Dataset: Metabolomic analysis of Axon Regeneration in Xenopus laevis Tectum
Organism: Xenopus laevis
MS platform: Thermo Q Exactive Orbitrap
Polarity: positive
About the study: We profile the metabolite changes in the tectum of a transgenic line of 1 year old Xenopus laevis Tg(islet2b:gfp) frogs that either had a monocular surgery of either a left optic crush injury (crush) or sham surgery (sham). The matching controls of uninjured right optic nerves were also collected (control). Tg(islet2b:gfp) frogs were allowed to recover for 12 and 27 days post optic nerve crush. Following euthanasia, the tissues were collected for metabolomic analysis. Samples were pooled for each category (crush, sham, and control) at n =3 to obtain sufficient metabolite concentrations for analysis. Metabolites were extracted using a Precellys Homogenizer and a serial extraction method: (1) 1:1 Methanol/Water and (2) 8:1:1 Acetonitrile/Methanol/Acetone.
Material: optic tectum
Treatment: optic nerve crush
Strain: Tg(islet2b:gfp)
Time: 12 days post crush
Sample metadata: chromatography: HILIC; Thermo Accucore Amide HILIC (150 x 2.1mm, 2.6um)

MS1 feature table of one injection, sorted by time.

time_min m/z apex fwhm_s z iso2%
1.48 208.118 3.1e5 7 - -
1.48 488.357 3.1e5 7 1 -
1.48 318.279 2.9e5 4 - -
1.48 326.378 2.7e5 4 - -
1.48 342.336 2.7e5 4 1 -
1.48 144.982 2.7e5 4 - -
1.48 100.112 2.6e5 4 - -
1.48 242.284 2.6e5 4 - -
1.48 421.316 2.5e5 4 1 -
1.48 90.977 2.4e5 4 - -
1.48 327.200 2.4e5 7 - -
1.48 490.284 2.3e5 7 - -
1.48 597.338 2.3e5 6 - -
1.48 132.003 2.2e5 7 - -
1.48 296.294 2.2e5 4 - -
1.48 119.118 2.2e5 4 - -
1.48 314.305 2.1e5 4 - -
1.48 173.078 2.0e5 7 - -
1.48 270.279 2.0e5 4 - -
1.48 153.138 2.0e5 4 - -
1.48 553.312 2.0e5 6 1 -
1.48 641.364 2.0e5 6 - -
1.48 312.289 2.0e5 4 - -
1.48 348.325 2.0e5 6 1 -
1.48 155.144 1.9e5 4 - -
1.48 81.045 1.9e5 6 - -
1.48 631.299 1.8e5 6 1 -
1.48 104.993 1.8e5 5 - -
1.48 512.414 1.8e5 7 - -
1.48 301.075 1.7e5 6 - -
1.48 220.090 1.7e5 4 - -
1.48 587.274 1.7e5 4 - -
1.48 621.438 1.7e5 7 - -
1.48 446.258 1.7e5 7 - -
1.48 121.974 1.6e5 5 - -
1.48 251.185 1.6e5 4 - -
1.48 444.330 1.6e5 7 - -
1.48 123.079 1.6e5 7 - -
1.48 196.206 1.6e5 6 - -
1.48 685.391 1.6e5 6 - -
1.48 493.312 1.6e5 6 - -
1.48 89.060 1.5e5 7 - -
1.48 160.133 1.5e5 5 - -
1.48 374.341 1.5e5 4 - -
1.48 537.339 1.4e5 4 1 -
1.48 111.092 1.4e5 4 - -
1.48 460.267 1.4e5 8 - -
1.48 468.388 1.4e5 7 1 -
1.48 130.159 1.4e5 4 - -
1.48 330.315 1.4e5 7 - -
1.48 366.291 1.4e5 4 - -
1.48 215.125 1.3e5 7 - -
1.48 313.320 1.3e5 6 - -
1.48 407.167 1.3e5 4 - -
1.48 127.123 1.3e5 4 - -
1.48 581.365 1.3e5 4 - -
1.48 600.466 1.3e5 7 - -
1.48 271.274 1.2e5 4 - -
1.48 509.286 1.2e5 6 - -
1.48 548.326 1.2e5 7 - -
1.48 608.383 1.2e5 7 - -
1.48 173.107 1.2e5 4 - -
1.48 188.164 1.2e5 5 - -
1.48 146.980 1.2e5 4 - -
1.53 437.234 1.7e6 7 - -
1.53 497.234 9.6e5 4 1 6
1.53 79.990 7.4e5 6 - -
1.53 390.258 2.5e5 7 - -
1.53 534.310 2.3e5 7 1 -
1.53 708.487 2.3e5 7 - -
1.53 324.150 1.8e5 7 - -
1.53 622.362 1.6e5 4 - -
1.53 346.231 1.5e5 7 - -
1.53 87.092 1.5e5 6 - -
1.53 417.287 1.5e5 6 - -
1.53 675.325 1.2e5 7 - -
1.53 337.145 1.2e5 7 - -
1.53 665.464 1.2e5 7 - -
1.55 385.253 1.3e5 27 - -
1.60 113.107 1.9e6 4 1 -
1.60 328.232 1.9e6 4 1 -
1.60 279.093 1.9e6 4 1 -
1.60 217.104 1.8e6 4 1 -
1.60 205.079 1.7e6 4 1 5
1.60 88.113 1.5e6 4 - -
1.60 167.154 1.4e6 4 - -
1.60 277.104 1.3e6 4 - -
1.60 79.990 1.3e6 4 - -
1.60 239.148 1.1e6 4 1 -
1.60 372.258 1.1e6 4 1 -
1.60 212.149 9.1e5 4 1 -
1.60 263.088 8.8e5 4 1 -
1.60 360.361 8.5e5 4 1 -
1.60 180.059 8.3e5 4 - -
1.60 198.097 8.2e5 4 - -
1.60 195.122 8.0e5 4 - -
1.60 282.315 7.9e5 4 1 22
1.60 233.201 7.6e5 4 1 -
1.60 133.076 7.1e5 4 - -
1.60 203.175 6.1e5 4 - -
1.60 118.123 5.7e5 4 - -
1.60 240.180 5.6e5 4 1 -
1.60 283.174 5.3e5 4 1 -
1.60 123.055 5.2e5 4 - -
1.60 318.291 5.1e5 4 - -
1.60 118.086 5.1e5 4 - -
1.60 125.107 4.8e5 4 - -
1.60 346.310 4.6e5 4 1 -
1.60 95.061 4.3e5 4 - -
1.60 208.118 4.1e5 4 - -
1.60 273.167 4.0e5 4 - -
1.60 488.357 4.0e5 4 - -
1.60 233.078 3.9e5 4 - -
1.60 116.107 3.8e5 4 - -
1.60 100.112 3.6e5 4 - -
1.60 132.102 3.5e5 4 - -
1.60 81.045 3.3e5 4 - -
1.60 139.123 3.3e5 4 - -
1.60 277.113 3.3e5 4 - -
1.60 342.211 3.1e5 4 - -
1.60 228.268 3.0e5 4 - -
1.60 123.079 2.9e5 4 - -
1.60 318.278 2.7e5 4 - -
1.60 173.078 2.6e5 4 - -
1.60 75.100 2.5e5 4 - -
1.60 342.336 2.5e5 4 - -
1.60 296.294 2.4e5 4 - -
1.60 141.138 2.4e5 4 - -
1.60 119.118 2.4e5 4 - -
1.60 69.045 2.4e5 4 - -
1.60 326.377 2.3e5 4 - -
1.60 327.200 2.3e5 4 - -
1.60 578.337 2.3e5 4 - -
1.60 242.284 2.2e5 4 - -
1.60 553.312 2.2e5 4 - -
1.60 314.305 2.2e5 4 - -
1.60 132.003 2.2e5 4 - -
1.60 144.982 2.1e5 4 - -
1.60 641.364 2.0e5 4 - -
1.60 597.338 2.0e5 4 - -
1.60 460.267 1.9e5 4 - -
1.60 270.279 1.9e5 4 - -
1.60 526.430 1.9e5 4 - -
1.60 348.325 1.9e5 4 - -
1.60 312.289 1.8e5 4 - -
1.60 215.125 1.8e5 4 - -
1.60 587.273 1.8e5 4 - -
1.60 320.289 1.8e5 4 - -
1.60 111.092 1.8e5 4 - -
1.60 251.185 1.7e5 4 - -
1.60 631.299 1.6e5 4 - -
1.60 130.159 1.6e5 4 - -
1.60 509.286 1.5e5 4 - -
1.60 155.144 1.5e5 5 - -
1.60 493.312 1.5e5 4 - -
1.60 347.167 1.5e5 4 - -
1.60 570.456 1.5e5 4 - -
1.60 429.279 1.5e5 20 - -
1.60 268.211 1.4e5 4 - -
1.60 153.138 1.4e5 4 - -
1.60 504.300 1.4e5 4 - -
1.60 675.326 1.4e5 4 - -
1.60 371.091 1.3e5 4 - -
1.60 473.305 1.3e5 24 - -
1.60 430.242 1.3e5 4 - -
1.60 313.320 1.3e5 4 - -
1.60 168.065 1.3e5 5 - -
1.60 391.193 1.3e5 4 - -
1.60 220.090 1.3e5 4 - -
1.60 752.514 1.3e5 4 - -
1.60 685.391 1.3e5 4 - -
1.60 285.289 1.3e5 4 - -
1.60 374.341 1.2e5 4 - -
1.60 416.248 1.2e5 4 - -
1.60 371.226 1.2e5 4 - -
1.60 271.274 1.2e5 4 - -
1.67 86.097 1.7e6 3 - -
1.69 88.112 1.8e6 4 - -
1.69 279.092 1.8e6 4 1 -
1.69 205.079 1.7e6 4 1 4
1.69 217.104 1.7e6 4 1 -
1.69 360.361 1.7e6 4 1 -
1.69 525.287 1.6e6 5 1 2
1.69 282.315 1.6e6 4 1 28
1.69 277.104 1.5e6 4 1 -
1.69 113.107 1.5e6 4 1 -
1.69 263.088 1.0e6 4 1 -
1.69 318.291 1.0e6 4 1 27
1.69 87.092 9.5e5 4 - -
1.69 353.144 9.5e5 5 1 -
1.69 372.258 8.9e5 5 1 -
1.69 576.409 8.8e5 5 1 -
1.69 346.309 8.4e5 4 1 -
1.69 532.383 8.3e5 5 1 -
1.69 95.061 8.3e5 4 - -
1.69 239.148 8.1e5 4 1 -
1.69 233.201 8.0e5 4 1 -
1.69 620.435 7.7e5 5 1 -
1.69 342.336 7.2e5 4 - -
1.69 566.344 7.0e5 5 1 32
1.69 610.370 6.8e5 5 1 30
1.69 488.357 6.7e5 4 1 -
1.69 118.123 6.7e5 4 - -
1.69 597.338 6.3e5 4 1 -
1.69 203.175 6.2e5 4 - -
1.69 273.166 6.1e5 4 - -
1.69 212.149 5.8e5 5 - -
1.69 553.312 5.8e5 4 1 -
1.69 87.100 5.6e5 4 - -
1.69 654.396 5.6e5 4 1 32
1.69 416.284 5.5e5 6 - -
1.69 664.461 5.5e5 5 1 -
1.69 386.237 5.4e5 5 1 -
1.69 180.058 5.3e5 4 - -
1.69 641.364 5.2e5 4 1 -
1.69 342.211 5.2e5 4 - -
1.69 133.076 5.0e5 4 - -
1.69 522.318 5.0e5 4 - -
1.69 587.273 4.8e5 4 1 35
1.69 631.299 4.7e5 4 1 37
1.69 460.310 4.7e5 7 1 -
1.69 132.102 4.5e5 4 - -
1.69 324.150 4.2e5 5 1 -
1.69 277.113 4.2e5 4 1 -
1.69 685.391 4.2e5 4 - -
1.69 326.377 4.1e5 4 1 -
1.69 421.316 4.1e5 4 1 -
1.69 296.294 4.1e5 4 - -
1.69 675.325 4.0e5 4 1 37
1.69 116.107 4.0e5 4 - -
1.69 698.422 4.0e5 4 1 31
1.69 121.016 3.9e5 5 - -
1.69 283.174 3.9e5 4 - -
1.69 348.325 3.9e5 4 - -
1.69 430.263 3.9e5 5 - -
1.69 474.290 3.8e5 6 1 -
1.69 312.289 3.7e5 4 - -
1.69 139.123 3.6e5 4 - -
1.69 444.331 3.6e5 4 - -
1.69 195.122 3.5e5 5 - -
1.69 708.487 3.5e5 5 1 -
1.69 537.338 3.5e5 4 - -
1.69 509.286 3.5e5 4 - -
1.69 228.268 3.3e5 4 - -
1.69 100.112 3.3e5 5 - -
1.69 81.045 3.3e5 4 - -
1.69 318.278 3.2e5 4 1 -
1.69 407.167 3.2e5 4 - -
1.69 314.304 3.2e5 4 - -
1.69 493.312 3.2e5 4 1 -
1.69 451.193 3.2e5 4 - -
1.69 526.430 3.2e5 4 1 -
1.69 118.086 3.2e5 4 - -
1.69 363.140 3.1e5 4 - -
1.69 198.097 3.0e5 6 - -
1.69 330.314 3.0e5 4 - -
1.69 586.290 2.9e5 4 - -
1.69 270.278 2.9e5 4 - -
1.69 144.982 2.9e5 4 - -
1.69 543.247 2.9e5 4 - -
1.69 233.078 2.9e5 4 - -
1.69 478.292 2.8e5 4 1 -
1.69 141.138 2.8e5 4 - -
1.69 482.404 2.8e5 4 - -
1.69 742.448 2.7e5 4 1 -
1.69 347.167 2.7e5 4 - -
1.69 495.219 2.7e5 4 - -
1.69 527.273 2.6e5 4 - -
1.69 123.079 2.6e5 4 - -
1.69 153.138 2.6e5 4 - -
1.69 512.414 2.6e5 4 1 -
1.69 719.351 2.5e5 4 - -
1.69 398.240 2.5e5 4 - -
1.69 242.283 2.5e5 4 - -
1.69 331.208 2.4e5 5 - -
1.69 327.200 2.4e5 4 - -
1.69 374.341 2.3e5 6 - -
1.69 729.416 2.3e5 4 - -
1.69 449.286 2.3e5 4 - -
1.69 556.440 2.3e5 5 - -
1.69 160.133 2.2e5 5 - -
1.69 449.347 2.2e5 4 - -
1.69 121.974 2.1e5 4 - -
1.69 581.364 2.1e5 4 - -
1.69 340.320 2.1e5 6 - -
1.69 673.339 2.1e5 4 - -
1.69 391.192 2.1e5 4 - -
1.69 313.320 2.0e5 5 - -
1.69 111.092 2.0e5 4 - -
1.69 570.456 2.0e5 4 - -
1.69 438.377 2.0e5 4 - -
1.69 69.045 2.0e5 4 - -
1.69 468.388 2.0e5 5 1 -
1.69 366.291 2.0e5 4 - -
1.69 81.988 2.0e5 6 - -
1.69 752.514 2.0e5 4 1 -
1.69 615.325 2.0e5 4 - -
1.69 368.351 2.0e5 4 - -
1.69 132.003 2.0e5 5 - -
1.69 504.300 2.0e5 4 - -
1.69 329.235 1.9e5 6 - -
1.69 539.245 1.9e5 6 - -
1.69 372.222 1.9e5 4 - -
1.69 416.248 1.8e5 4 - -
1.69 371.091 1.8e5 4 - -
1.69 303.141 1.8e5 4 - -
1.69 625.390 1.8e5 5 - -
1.69 600.466 1.8e5 4 - -
1.69 285.289 1.8e5 6 - -
1.69 498.398 1.8e5 5 - -
1.69 483.247 1.7e5 4 - -
1.69 319.114 1.7e5 4 - -
1.69 528.409 1.7e5 4 - -
1.69 440.357 1.7e5 4 - -
1.69 346.231 1.7e5 4 - -
1.69 130.159 1.7e5 5 - -
1.69 652.410 1.6e5 5 - -
1.69 786.474 1.6e5 4 1 -
1.69 368.424 1.6e5 4 - -
1.69 174.148 1.6e5 7 - -
1.69 119.118 1.6e5 4 - -
1.69 763.377 1.6e5 6 - -
1.69 465.260 1.6e5 3 - -
1.69 484.383 1.6e5 5 - -
1.69 338.260 1.6e5 4 - -
1.69 571.299 1.6e5 4 - -
1.69 308.242 1.6e5 7 - -
1.69 220.090 1.5e5 4 - -
1.69 435.219 1.5e5 4 - -
1.69 499.222 1.5e5 6 - -
1.69 396.331 1.5e5 6 - -
1.69 89.060 1.4e5 5 - -
1.69 473.343 1.4e5 4 - -
1.69 446.258 1.4e5 5 - -
1.69 542.424 1.4e5 4 - -
1.69 666.388 1.4e5 7 - -
1.69 115.123 1.4e5 8 - -
1.69 614.482 1.4e5 5 - -
1.69 710.415 1.4e5 7 - -
1.69 644.493 1.4e5 5 - -
1.69 155.144 1.4e5 4 - -
1.69 270.315 1.4e5 6 - -
1.69 434.266 1.4e5 4 - -
1.69 188.164 1.4e5 3 - -
1.69 299.305 1.3e5 4 - -
1.69 410.347 1.3e5 6 - -
1.69 313.198 1.3e5 6 - -
1.69 271.274 1.3e5 4 - -
1.69 430.242 1.3e5 4 - -
1.69 358.242 1.3e5 5 - -
1.69 591.385 1.3e5 7 - -
1.69 389.250 1.3e5 4 - -
1.69 424.362 1.3e5 4 - -
1.69 443.333 1.3e5 6 - -
1.69 454.372 1.3e5 7 - -
1.69 394.352 1.3e5 5 - -
1.69 534.346 1.2e5 4 - -
1.69 460.275 1.2e5 4 - -
1.69 402.232 1.2e5 5 - -
1.69 268.211 1.2e5 4 - -
1.70 504.336 3.1e5 7 1 -
1.70 548.362 2.3e5 6 1 -
1.83 102.092 1.7e6 4 - -
1.83 105.111 4.6e5 4 - -
1.83 504.336 2.6e5 5 1 -
1.83 548.362 2.0e5 5 1 -
1.83 314.304 1.8e5 5 - -
1.83 587.273 1.7e5 3 1 56
1.83 132.003 1.7e5 4 - -
1.83 296.294 1.6e5 3 - -
1.83 87.092 1.5e5 4 - -
1.83 81.045 1.3e5 5 - -
1.83 348.325 1.2e5 5 - -
1.84 409.182 1.9e6 3 1 7
1.84 279.092 1.8e6 4 1 -
1.84 146.117 1.7e6 3 - -
1.84 365.156 1.7e6 3 1 7
1.84 316.211 1.7e6 4 1 -
1.84 585.287 1.6e6 4 1 6
1.84 437.234 1.6e6 4 1 -
1.84 481.260 1.6e6 4 1 4
1.84 113.107 1.4e6 3 1 -
1.84 360.361 1.4e6 3 - -
1.84 389.256 1.4e6 5 - -
1.84 217.104 1.3e6 4 1 -
1.84 525.287 1.3e6 4 1 -
1.84 321.130 1.2e6 3 1 -
1.84 205.079 1.2e6 4 1 3
1.84 569.313 1.1e6 4 1 5
1.84 328.232 1.0e6 5 1 11
1.84 300.325 9.2e5 4 1 -
1.84 167.154 8.3e5 4 1 -
1.84 629.313 7.4e5 4 1 7
1.84 263.088 6.8e5 4 1 -
1.84 372.258 6.5e5 5 1 -
1.84 353.144 6.5e5 4 1 -
1.84 277.104 6.3e5 3 - -
1.84 233.201 6.1e5 4 1 -
1.84 576.409 6.0e5 5 1 11
1.84 318.291 5.9e5 4 1 35
